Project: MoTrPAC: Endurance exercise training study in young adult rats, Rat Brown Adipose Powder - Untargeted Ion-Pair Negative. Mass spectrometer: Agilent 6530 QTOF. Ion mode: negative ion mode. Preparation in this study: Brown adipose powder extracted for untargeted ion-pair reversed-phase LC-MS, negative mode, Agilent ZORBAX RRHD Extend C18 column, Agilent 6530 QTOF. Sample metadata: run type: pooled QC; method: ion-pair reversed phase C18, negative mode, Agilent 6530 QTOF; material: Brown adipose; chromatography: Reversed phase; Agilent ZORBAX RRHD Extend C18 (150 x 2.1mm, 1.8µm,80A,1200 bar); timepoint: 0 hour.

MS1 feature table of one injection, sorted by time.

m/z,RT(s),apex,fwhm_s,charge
322.061,281,7.3e3,10,1
337.026,281,6.3e3,8,-
246.075,281,6.2e3,8,-
351.133,281,5.1e3,5,-
509.122,281,3.4e3,5,-
427.119,281,3.0e3,7,-
337.928,281,2.8e3,9,-
173.102,281,2.7e3,9,-
103.921,281,2.6e3,11,-
486.067,281,2.6e3,9,-
451.113,281,2.4e3,5,-
173.962,281,2.4e3,8,-
500.007,281,2.3e3,8,-
445.091,281,2.3e3,5,-
436.148,281,2.2e3,4,-
280.013,281,2.1e3,7,-
480.049,281,2.1e3,8,-
662.029,281,2.1e3,6,-
577.018,281,2.0e3,9,-
360.163,281,2.0e3,5,-
609.097,281,2.0e3,4,-
518.151,281,2.0e3,4,-
622.013,281,1.9e3,9,-
454.997,281,1.9e3,10,-
537.002,281,1.9e3,10,-
482.989,281,1.9e3,7,-
377.937,281,1.9e3,9,-
515.997,281,1.8e3,8,-
340.034,282,4.7e3,8,-
442.083,282,4.0e3,5,-
419.030,282,3.0e3,7,-
498.020,282,2.8e3,9,-
346.056,282,2.6e3,6,-
501.029,282,2.5e3,6,-
338.032,282,2.4e3,11,-
379.975,282,2.1e3,9,-
424.033,282,2.0e3,8,-
527.094,282,2.0e3,5,-
634.973,282,1.9e3,9,-
255.105,282,1.9e3,5,-
528.054,282,1.8e3,6,-
538.002,282,1.8e3,11,-
404.064,283,5.8e3,9,-
372.993,283,2.7e3,6,-
580.025,283,2.7e3,9,-
552.972,283,2.6e3,8,-
472.966,283,2.1e3,26,-
470.977,283,2.0e3,7,-
512.981,283,1.8e3,13,-
586.043,283,1.8e3,8,-
422.037,284,3.7e3,9,-
656.945,285,2.0e3,9,-
199.852,286,3.5e3,16,-
117.929,286,3.2e3,57,-
416.980,289,2.7e3,65,-
445.815,289,1.8e3,41,-
244.014,290,2.1e3,7,-
1122.960,291,7.2e3,3,-
390.964,293,2.3e3,40,-
394.960,294,2.5e3,61,-
534.927,294,1.9e3,12,-
480.883,296,2.3e3,50,-
605.037,297,4.7e3,11,-
516.955,297,3.8e3,41,-
569.103,297,2.7e3,10,-
428.026,298,3.9e3,11,-
705.889,298,2.2e3,26,-
532.924,298,2.1e3,62,-
452.921,298,1.9e3,13,-
383.113,298,1.9e3,7,-
480.986,300,3.7e3,44,-
436.952,300,1.8e3,33,-
286.061,301,4.7e3,10,-
114.934,301,2.0e3,29,-
623.881,302,2.1e3,49,-
517.965,303,1.8e3,50,-
531.920,304,2.7e3,33,-
334.977,304,2.4e3,53,-
504.998,304,2.2e3,48,-
625.876,304,1.8e3,27,-
607.905,305,1.9e3,6,-
450.924,306,2.1e3,24,-
409.960,306,1.9e3,24,-
558.964,307,2.2e3,26,-
423.866,307,1.8e3,40,-
449.976,308,2.2e3,29,-
526.008,309,2.6e3,7,-
518.952,309,2.0e3,37,-
447.062,310,4.7e3,10,-
463.020,310,3.2e3,12,-
525.004,310,3.2e3,8,-
448.066,310,2.8e3,10,-
218.007,310,2.2e3,50,-
545.028,311,1.8e3,8,-
274.105,312,2.6e3,6,-
331.981,312,2.3e3,122,-
316.979,313,5.2e3,80,-
318.975,313,3.0e3,31,-
289.883,313,2.8e3,75,-
546.985,313,2.3e3,14,-
573.966,314,2.2e3,31,-
366.923,314,2.1e3,51,-
429.949,315,5.2e3,57,-
347.946,315,5.1e3,90,-
340.994,315,3.3e3,56,-
484.906,315,2.2e3,78,-
365.919,317,7.8e3,95,-
529.925,317,5.3e3,67,-
455.995,317,3.0e3,82,-
370.924,317,2.3e3,37,-
525.901,317,2.3e3,68,-
303.901,317,2.3e3,22,-
707.879,317,1.8e3,18,-
422.997,318,3.2e3,48,-
353.963,318,3.2e3,69,-
498.984,318,3.0e3,51,-
449.917,318,2.9e3,59,-
605.910,318,2.6e3,77,-
415.980,318,2.6e3,63,-
467.035,318,2.5e3,9,-
349.939,318,2.2e3,67,-
543.019,318,2.0e3,6,-
593.938,318,1.9e3,22,-
176.988,318,1.9e3,27,-
538.000,318,1.9e3,36,-
607.901,318,1.8e3,22,-
693.923,318,1.8e3,8,-
491.964,319,2.6e3,53,-
576.940,319,2.5e3,70,-
544.978,319,2.4e3,9,-
476.963,319,2.3e3,41,-
580.985,319,2.2e3,42,-
534.927,319,2.0e3,8,-
523.906,319,1.9e3,57,-
447.922,320,5.1e3,79,-
531.979,320,2.1e3,76,-
571.912,320,1.9e3,32,-
622.903,320,1.8e3,12,-
598.957,321,2.1e3,35,-
451.946,321,2.0e3,10,-
267.935,322,6.5e3,94,1
189.957,322,5.2e3,96,-
400.979,322,2.4e3,46,-
533.946,322,2.2e3,16,-
497.983,322,2.0e3,67,-
472.975,322,1.9e3,11,-
625.888,323,1.8e3,14,-
413.983,324,2.3e3,76,-
497.980,324,2.0e3,11,-
531.918,325,2.7e3,17,-
135.030,326,4.0e3,8,-
375.020,326,3.3e3,9,-
293.018,326,3.3e3,10,-
533.953,326,1.8e3,17,-
250.975,327,2.5e3,6,-
532.917,327,1.8e3,7,-
367.916,328,3.6e3,95,-
530.923,328,2.2e3,75,-
586.934,328,2.1e3,50,-
476.958,328,2.1e3,11,-
448.919,328,2.0e3,22,-
527.922,329,2.1e3,26,-
247.961,329,2.1e3,7,-
445.919,329,2.0e3,49,-
512.940,329,1.8e3,31,-
207.967,330,2.3e3,63,-
250.978,331,1.8e3,9,-
373.992,332,2.6e3,93,-
467.973,332,2.5e3,5,-
372.964,333,7.6e3,5,-
355.041,333,6.1e3,6,-
547.084,333,5.7e3,4,-
388.978,333,3.3e3,6,-
371.006,333,3.1e3,5,-
453.010,333,2.7e3,6,-
437.043,333,2.6e3,5,-
445.990,333,2.3e3,4,-
585.943,333,1.8e3,6,-
390.971,334,2.8e3,16,-
431.028,334,2.7e3,4,-
318.997,334,2.0e3,8,-
443.893,334,1.8e3,10,-
214.989,335,3.4e3,6,-
472.968,335,1.8e3,6,-
518.955,335,1.8e3,10,-
362.291,336,4.0e3,5,-
230.870,336,1.9e3,45,-
640.142,336,1.9e3,4,-
366.925,336,1.8e3,27,-
118.925,337,5.3e3,26,-
232.976,337,5.1e3,45,-
201.958,337,3.6e3,10,-
433.178,337,3.5e3,5,-
462.926,337,2.6e3,59,-
391.166,337,1.8e3,5,-
156.945,337,1.8e3,16,-
422.932,338,4.1e3,35,-
504.935,338,3.0e3,55,-
363.921,338,2.8e3,34,-
258.865,338,2.5e3,10,-
409.961,338,1.9e3,30,-
485.032,339,5.2e3,6,1
464.920,339,2.4e3,23,-
648.200,340,5.9e3,5,1
317.971,340,1.9e3,8,-
324.094,341,5.7e3,6,-
435.965,341,3.7e3,87,-
129.020,341,2.4e3,5,-
440.106,342,7.3e3,4,-
132.924,342,6.4e3,26,-
173.010,342,5.9e3,5,-
511.029,342,4.1e3,5,-
363.974,342,4.0e3,7,-
481.954,342,3.6e3,7,-
303.953,342,3.5e3,8,-
380.030,342,2.8e3,4,-
496.028,342,2.8e3,4,-
561.918,342,2.5e3,6,-
142.998,342,2.3e3,8,-
288.950,342,2.2e3,7,-
370.952,342,2.2e3,8,-
521.045,342,2.1e3,6,-
112.988,342,2.0e3,5,-
449.976,342,2.0e3,13,-
556.975,342,1.8e3,10,-
266.090,343,6.8e3,6,-
115.921,343,3.9e3,23,-
475.009,343,3.8e3,5,-
302.066,343,2.8e3,4,-
445.976,343,2.5e3,6,-
554.984,343,2.0e3,7,-
464.033,343,1.9e3,5,-
399.028,344,2.8e3,6,-
209.964,345,2.2e3,54,-
407.906,345,1.9e3,65,-
263.994,346,3.7e3,33,-
449.921,346,2.3e3,8,-
533.951,346,1.9e3,13,-
531.918,346,1.8e3,8,-
251.974,349,4.4e3,55,-
171.945,350,1.8e3,25,-
103.921,351,2.3e3,25,-
119.036,352,4.0e3,5,-
100.934,352,3.7e3,25,-
211.959,352,2.7e3,23,-
61.990,352,2.5e3,6,-
131.945,352,2.4e3,17,-
308.100,354,7.7e3,7,1
245.045,355,7.8e3,6,-
396.115,355,3.0e3,8,-
362.293,355,3.0e3,4,-
632.206,356,5.9e3,5,1
383.047,356,1.8e3,10,-
443.814,357,7.0e3,4,1
147.031,357,6.0e3,6,-
196.896,357,5.4e3,7,-
209.032,357,5.2e3,5,-
316.036,357,4.8e3,6,-
228.946,357,3.4e3,9,-
790.654,357,3.2e3,3,-
296.010,357,2.8e3,5,-
401.058,357,2.0e3,5,-
290.946,357,1.8e3,10,-
541.789,358,8.2e3,4,-
582.069,358,5.5e3,5,-
759.724,358,4.8e3,5,1
888.630,358,3.9e3,4,-
857.702,358,3.7e3,4,1
87.010,358,3.5e3,8,-
129.021,358,3.5e3,6,-
680.044,358,3.1e3,5,-
463.955,358,3.0e3,4,-
101.026,358,2.8e3,5,-
762.732,358,2.7e3,6,-
178.886,358,2.2e3,4,-
977.661,358,1.8e3,6,-
216.929,359,6.8e3,6,-
630.818,359,6.5e3,6,-
428.848,359,6.0e3,6,-
842.737,359,4.8e3,4,-
618.161,359,4.4e3,4,-
446.820,359,3.8e3,5,-
836.098,359,3.1e3,4,-
544.798,359,2.8e3,4,-
800.004,359,2.8e3,6,-
590.095,359,2.6e3,4,-
716.138,359,2.5e3,4,-
448.818,359,2.5e3,5,-
664.755,359,2.4e3,5,-
728.794,359,2.3e3,4,-
860.709,359,2.1e3,4,-
510.860,359,2.0e3,5,-
764.729,359,2.0e3,5,-
642.773,359,1.9e3,4,-
646.784,360,6.3e3,7,-
384.253,360,5.0e3,3,-
434.864,360,4.7e3,7,-
750.777,360,3.4e3,7,-
548.808,360,3.2e3,6,-
198.918,360,2.7e3,6,-
882.692,360,2.2e3,6,-
348.195,360,2.1e3,4,-
962.695,360,1.8e3,6,-
702.027,360,1.8e3,6,-
864.719,361,3.8e3,6,-
336.888,361,2.2e3,7,-
652.800,362,3.1e3,7,-
554.823,362,2.5e3,5,-
766.741,362,2.3e3,7,-
886.698,362,2.3e3,3,-
668.765,362,2.1e3,4,-
772.757,362,2.0e3,5,-
138.891,362,2.0e3,5,-
984.674,362,1.8e3,4,-
870.734,362,1.8e3,4,-
132.900,363,7.5e3,13,-
456.011,363,7.0e3,13,1
137.892,363,5.1e3,12,-
99.926,363,3.1e3,12,-
611.144,363,2.7e3,13,-
270.797,363,2.6e3,13,-
570.787,363,1.8e3,6,-
401.946,364,7.1e3,15,1
436.944,365,3.4e3,11,1
272.795,365,1.9e3,7,-
400.950,366,2.8e3,15,-
155.866,368,4.0e3,16,-
146.867,368,2.5e3,10,-
92.928,369,2.8e3,10,-
94.926,370,2.1e3,10,-
153.869,372,4.8e3,17,-
144.870,374,2.1e3,13,-
957.970,376,3.4e3,21,1
381.010,378,2.8e3,4,-
299.006,379,5.3e3,5,-
59.015,379,3.8e3,4,-
439.096,379,2.7e3,5,1
346.296,379,2.3e3,5,-
247.014,380,5.4e3,3,-
411.020,380,2.4e3,3,-
308.038,382,2.8e3,8,-
1010.027,383,5.0e3,7,1
231.969,383,2.3e3,9,-
197.808,383,2.2e3,5,-
195.812,383,1.9e3,4,-
406.317,385,4.4e3,9,-
128.035,386,7.2e3,7,-
425.066,386,7.1e3,9,1
407.322,386,2.2e3,4,-
531.062,387,6.8e3,8,-
240.049,387,5.1e3,6,-
501.051,387,5.1e3,7,-
459.004,387,4.6e3,5,-
395.055,387,4.2e3,6,-
437.021,387,4.1e3,8,-
310.045,387,3.7e3,9,-
348.986,387,3.1e3,7,-
422.057,387,3.0e3,9,-
346.047,387,3.0e3,5,-
458.060,387,3.0e3,4,-
352.063,387,2.7e3,5,-
325.008,387,2.6e3,8,-
204.048,387,2.4e3,6,-
549.034,387,2.3e3,5,-
441.031,388,4.7e3,7,-
471.041,388,3.8e3,9,-
365.045,388,3.5e3,6,-
320.998,388,2.9e3,6,-
314.980,388,2.8e3,7,-
336.964,388,2.7e3,3,-
364.990,388,2.5e3,5,-
283.041,388,2.0e3,4,-
392.050,388,2.0e3,3,-
543.031,388,1.9e3,5,-
90.934,388,1.9e3,6,-
589.018,388,1.8e3,3,-
186.993,388,1.8e3,8,-
171.028,389,7.5e3,9,-
204.965,389,6.1e3,11,-
286.969,389,4.0e3,12,-
426.994,389,3.8e3,7,-
483.021,389,3.7e3,9,-
444.961,389,3.3e3,6,-
450.975,389,3.1e3,15,-
446.993,389,3.1e3,5,-
405.003,389,3.0e3,12,-
559.002,389,2.6e3,8,-
493.023,389,2.5e3,10,-
513.028,389,2.3e3,5,-
338.962,389,2.2e3,9,-
180.921,389,2.2e3,9,-
428.994,389,2.2e3,6,-
539.007,389,1.9e3,4,-
523.033,389,1.9e3,7,-
253.031,389,1.8e3,7,-
287.052,390,6.5e3,6,-
411.020,390,6.2e3,10,-
368.971,390,5.2e3,10,-
371.006,390,4.1e3,14,-
401.013,390,3.1e3,8,-
